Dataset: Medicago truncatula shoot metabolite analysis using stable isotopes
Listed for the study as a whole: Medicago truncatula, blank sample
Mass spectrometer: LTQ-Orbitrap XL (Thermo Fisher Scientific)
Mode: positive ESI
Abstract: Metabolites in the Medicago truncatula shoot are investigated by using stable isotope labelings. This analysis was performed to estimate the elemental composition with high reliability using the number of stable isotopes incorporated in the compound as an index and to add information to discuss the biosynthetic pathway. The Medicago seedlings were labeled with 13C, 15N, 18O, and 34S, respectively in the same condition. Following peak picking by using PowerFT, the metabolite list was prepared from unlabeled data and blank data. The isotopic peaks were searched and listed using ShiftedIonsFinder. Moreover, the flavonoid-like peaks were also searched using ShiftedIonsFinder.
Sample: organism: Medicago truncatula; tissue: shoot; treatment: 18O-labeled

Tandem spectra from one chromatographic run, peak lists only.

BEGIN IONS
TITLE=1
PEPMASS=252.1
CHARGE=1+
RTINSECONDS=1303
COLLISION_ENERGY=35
134.1 100
234.1 88
235.1 10
116.1 6
88.0 4
END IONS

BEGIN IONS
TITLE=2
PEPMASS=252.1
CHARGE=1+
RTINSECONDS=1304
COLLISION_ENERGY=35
235.0 100
134.0 54
135.0 30
END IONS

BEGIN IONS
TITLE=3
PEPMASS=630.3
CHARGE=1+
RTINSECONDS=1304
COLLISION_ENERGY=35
461.2 100
611.9 66
213.2 63
610.4 56
345.3 44
586.3 43
598.3 42
442.7 33
443.3 32
193.2 30
460.3 28
501.3 26
587.1 25
425.2 24
480.6 23
585.4 22
363.1 20
481.3 19
379.3 16
327.2 15
381.0 15
445.2 14
567.6 14
541.1 14
621.5 14
463.2 14
441.1 13
248.9 12
END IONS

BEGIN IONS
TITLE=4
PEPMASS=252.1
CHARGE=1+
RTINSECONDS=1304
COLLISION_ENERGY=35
236.1 100
134.0 71
136.0 19
234.1 6
135.0 4
END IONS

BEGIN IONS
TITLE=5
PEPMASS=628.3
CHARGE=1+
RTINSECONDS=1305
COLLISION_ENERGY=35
610.3 100
460.9 70
608.2 67
459.1 53
441.1 47
596.0 46
345.2 45
584.4 33
211.2 30
443.2 29
213.2 25
423.2 23
582.3 20
363.0 20
291.3 16
466.0 16
455.5 15
193.3 14
583.4 14
552.4 13
425.4 13
380.1 13
564.4 13
438.5 12
478.5 12
442.5 12
191.2 12
496.2 12
END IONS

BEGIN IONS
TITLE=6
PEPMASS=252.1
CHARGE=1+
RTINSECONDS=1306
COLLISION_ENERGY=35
134.1 100
234.1 90
235.1 14
87.9 5
116.0 4
END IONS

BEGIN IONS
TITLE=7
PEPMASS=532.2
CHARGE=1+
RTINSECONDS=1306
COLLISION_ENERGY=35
500.2 100
END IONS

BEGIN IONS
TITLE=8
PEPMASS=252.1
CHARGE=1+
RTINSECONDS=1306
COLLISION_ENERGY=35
235.1 100
134.0 39
135.0 23
END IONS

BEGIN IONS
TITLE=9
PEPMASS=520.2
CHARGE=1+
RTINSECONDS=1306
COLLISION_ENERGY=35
488.2 100
487.5 15
500.3 12
END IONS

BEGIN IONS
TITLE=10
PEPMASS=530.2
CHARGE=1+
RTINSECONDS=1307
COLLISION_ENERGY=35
498.2 100
END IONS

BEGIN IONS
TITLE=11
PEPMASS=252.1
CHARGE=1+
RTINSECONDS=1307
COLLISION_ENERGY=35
134.1 100
234.1 91
235.1 19
116.0 5
88.0 4
END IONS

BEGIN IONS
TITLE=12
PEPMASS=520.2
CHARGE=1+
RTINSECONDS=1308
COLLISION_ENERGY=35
488.2 100
500.3 11
END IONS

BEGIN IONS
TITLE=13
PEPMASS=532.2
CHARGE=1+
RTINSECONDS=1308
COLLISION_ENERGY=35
500.2 100
END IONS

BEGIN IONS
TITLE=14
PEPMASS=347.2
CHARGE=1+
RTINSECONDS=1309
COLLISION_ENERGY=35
185.1 100
329.2 17
303.1 13
327.3 6
330.5 6
325.3 5
END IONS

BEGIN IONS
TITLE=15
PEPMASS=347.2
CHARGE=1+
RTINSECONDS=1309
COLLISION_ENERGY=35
185.2 100
303.1 13
329.3 9
330.9 7
END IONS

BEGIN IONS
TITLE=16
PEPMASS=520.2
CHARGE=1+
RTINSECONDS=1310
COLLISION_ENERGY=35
488.1 100
500.3 12
END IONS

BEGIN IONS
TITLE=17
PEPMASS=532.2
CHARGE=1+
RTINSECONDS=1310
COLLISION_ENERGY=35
500.2 100
END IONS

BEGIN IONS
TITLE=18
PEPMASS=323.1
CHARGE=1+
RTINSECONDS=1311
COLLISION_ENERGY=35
184.0 100
304.7 41
END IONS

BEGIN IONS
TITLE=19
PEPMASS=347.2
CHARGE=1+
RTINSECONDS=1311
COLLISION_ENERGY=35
185.2 100
329.1 23
303.2 12
301.2 7
338.1 7
327.4 6
331.2 6
210.2 6
206.2 6
328.2 6
211.1 5
209.2 4
END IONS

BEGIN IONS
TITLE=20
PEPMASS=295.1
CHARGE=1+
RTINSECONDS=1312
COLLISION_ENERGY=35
277.1 100
174.1 31
202.1 14
233.2 13
94.0 6
146.1 4
END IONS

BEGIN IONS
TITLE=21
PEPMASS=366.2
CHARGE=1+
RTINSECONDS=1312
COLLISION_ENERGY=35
186.9 100
350.3 58
331.1 38
349.5 31
348.5 22
169.0 19
321.2 16
121.1 14
167.1 13
201.1 11
356.0 7
123.2 7
320.5 5
173.3 5
330.3 5
347.3 5
357.0 4
END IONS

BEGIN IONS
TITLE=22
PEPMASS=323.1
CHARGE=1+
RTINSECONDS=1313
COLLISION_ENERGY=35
184.0 100
304.8 40
END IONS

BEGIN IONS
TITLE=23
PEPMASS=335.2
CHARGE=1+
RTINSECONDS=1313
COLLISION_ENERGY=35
293.3 100
286.2 48
318.2 13
303.4 10
304.2 9
END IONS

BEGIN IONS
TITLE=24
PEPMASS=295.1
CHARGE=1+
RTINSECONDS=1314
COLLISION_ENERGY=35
277.1 100
174.1 32
202.1 15
233.2 13
146.1 6
94.0 5
END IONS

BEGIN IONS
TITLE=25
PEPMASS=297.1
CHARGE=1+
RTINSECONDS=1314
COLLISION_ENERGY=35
277.0 100
279.1 36
174.2 32
204.0 20
233.1 15
176.1 9
94.0 7
146.2 6
104.0 5
END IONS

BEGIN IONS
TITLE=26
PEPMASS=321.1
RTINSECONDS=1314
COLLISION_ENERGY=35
182.1 100
303.0 54
304.2 5
301.4 4
END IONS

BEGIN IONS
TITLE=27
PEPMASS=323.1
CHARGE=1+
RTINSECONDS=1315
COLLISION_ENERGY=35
184.0 100
304.8 36
END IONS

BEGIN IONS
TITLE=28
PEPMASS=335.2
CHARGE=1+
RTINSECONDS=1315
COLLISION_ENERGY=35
293.2 100
286.2 48
304.1 13
318.1 13
303.3 8
END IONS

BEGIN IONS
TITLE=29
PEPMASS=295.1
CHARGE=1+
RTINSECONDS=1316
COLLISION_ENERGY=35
277.1 100
174.1 30
202.2 14
233.1 12
146.2 6
94.1 5
END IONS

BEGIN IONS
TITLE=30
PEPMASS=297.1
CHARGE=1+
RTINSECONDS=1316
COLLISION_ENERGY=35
277.1 100
279.0 38
174.1 34
204.1 24
233.1 15
176.2 9
94.0 7
146.1 5
104.0 5
194.2 4
END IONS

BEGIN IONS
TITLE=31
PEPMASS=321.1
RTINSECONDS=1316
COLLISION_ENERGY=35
182.0 100
303.0 79
300.7 6
304.3 5
301.5 5
END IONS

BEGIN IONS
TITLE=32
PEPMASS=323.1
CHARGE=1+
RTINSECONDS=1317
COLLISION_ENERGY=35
184.1 100
304.4 21
305.1 20
END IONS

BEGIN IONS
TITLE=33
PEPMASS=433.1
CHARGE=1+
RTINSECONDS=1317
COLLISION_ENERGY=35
257.1 100
255.2 11
END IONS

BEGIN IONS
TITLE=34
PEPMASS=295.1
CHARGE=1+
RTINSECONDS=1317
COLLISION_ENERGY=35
277.1 100
174.1 30
202.1 14
233.1 13
146.1 5
94.0 5
END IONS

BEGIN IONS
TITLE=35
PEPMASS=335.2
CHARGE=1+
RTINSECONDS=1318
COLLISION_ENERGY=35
293.2 100
286.2 48
318.2 13
304.1 12
303.3 9
END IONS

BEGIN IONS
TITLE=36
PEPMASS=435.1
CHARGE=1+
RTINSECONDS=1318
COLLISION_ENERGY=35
257.2 100
258.2 12
259.1 11
END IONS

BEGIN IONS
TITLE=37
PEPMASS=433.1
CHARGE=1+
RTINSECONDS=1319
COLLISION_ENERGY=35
257.1 100
255.2 15
258.1 14
256.4 10
END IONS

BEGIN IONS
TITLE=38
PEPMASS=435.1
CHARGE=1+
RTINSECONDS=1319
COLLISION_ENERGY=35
257.1 100
258.1 18
259.2 11
END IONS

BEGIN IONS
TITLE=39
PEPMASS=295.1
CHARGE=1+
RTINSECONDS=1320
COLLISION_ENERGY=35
277.1 100
174.1 29
202.1 13
233.1 13
207.1 5
94.1 5
146.1 5
END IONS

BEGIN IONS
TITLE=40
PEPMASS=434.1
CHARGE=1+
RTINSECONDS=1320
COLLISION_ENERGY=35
258.2 100
257.3 63
256.2 13
255.2 6
END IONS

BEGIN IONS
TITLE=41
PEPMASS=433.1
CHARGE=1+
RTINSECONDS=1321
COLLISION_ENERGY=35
257.1 100
255.2 17
258.1 13
END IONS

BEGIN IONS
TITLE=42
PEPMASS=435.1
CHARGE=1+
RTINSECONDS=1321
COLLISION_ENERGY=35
257.1 100
259.2 10
258.2 8
END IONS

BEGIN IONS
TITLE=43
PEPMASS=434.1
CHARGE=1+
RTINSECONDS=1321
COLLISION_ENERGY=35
258.1 100
257.2 49
256.2 12
255.2 6
END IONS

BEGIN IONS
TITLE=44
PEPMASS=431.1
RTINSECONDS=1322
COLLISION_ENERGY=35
255.1 100
END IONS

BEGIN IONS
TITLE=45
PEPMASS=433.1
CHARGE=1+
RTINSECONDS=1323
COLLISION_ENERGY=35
257.2 100
255.2 14
258.2 14
256.3 6
END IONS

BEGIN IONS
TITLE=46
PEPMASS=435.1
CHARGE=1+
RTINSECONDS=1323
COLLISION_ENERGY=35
257.2 100
258.2 13
259.2 8
END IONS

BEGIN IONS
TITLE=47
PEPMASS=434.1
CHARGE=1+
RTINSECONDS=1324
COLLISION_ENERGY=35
257.2 100
258.2 86
256.2 12
255.1 11
END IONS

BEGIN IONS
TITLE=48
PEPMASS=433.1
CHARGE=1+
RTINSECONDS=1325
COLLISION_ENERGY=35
257.1 100
255.2 14
258.1 13
END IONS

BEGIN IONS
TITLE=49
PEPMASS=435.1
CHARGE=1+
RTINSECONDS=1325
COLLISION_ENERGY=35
257.1 100
258.1 12
259.1 10
END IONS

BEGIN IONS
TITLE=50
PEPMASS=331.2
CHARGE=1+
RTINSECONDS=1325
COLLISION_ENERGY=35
121.1 100
311.1 68
167.2 58
169.0 45
149.1 33
123.1 31
313.3 26
127.0 24
319.3 10
151.1 8
312.7 7
293.4 7
322.3 7
139.2 7
187.0 6
299.2 6
107.0 6
247.3 6
141.1 6
271.4 5
131.1 5
321.3 4
272.2 4
109.0 4
END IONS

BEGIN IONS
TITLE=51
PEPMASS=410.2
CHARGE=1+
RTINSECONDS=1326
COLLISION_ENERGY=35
127.0 100
392.4 84
374.9 54
321.2 45
393.0 41
355.2 35
258.2 31
307.1 30
125.2 26
366.2 25
364.1 19
373.0 19
390.3 19
393.8 18
378.3 16
372.4 13
391.3 13
347.2 11
231.2 11
289.0 11
325.1 10
350.4 10
400.4 9
324.3 9
389.4 9
305.7 9
346.3 8
349.6 8
END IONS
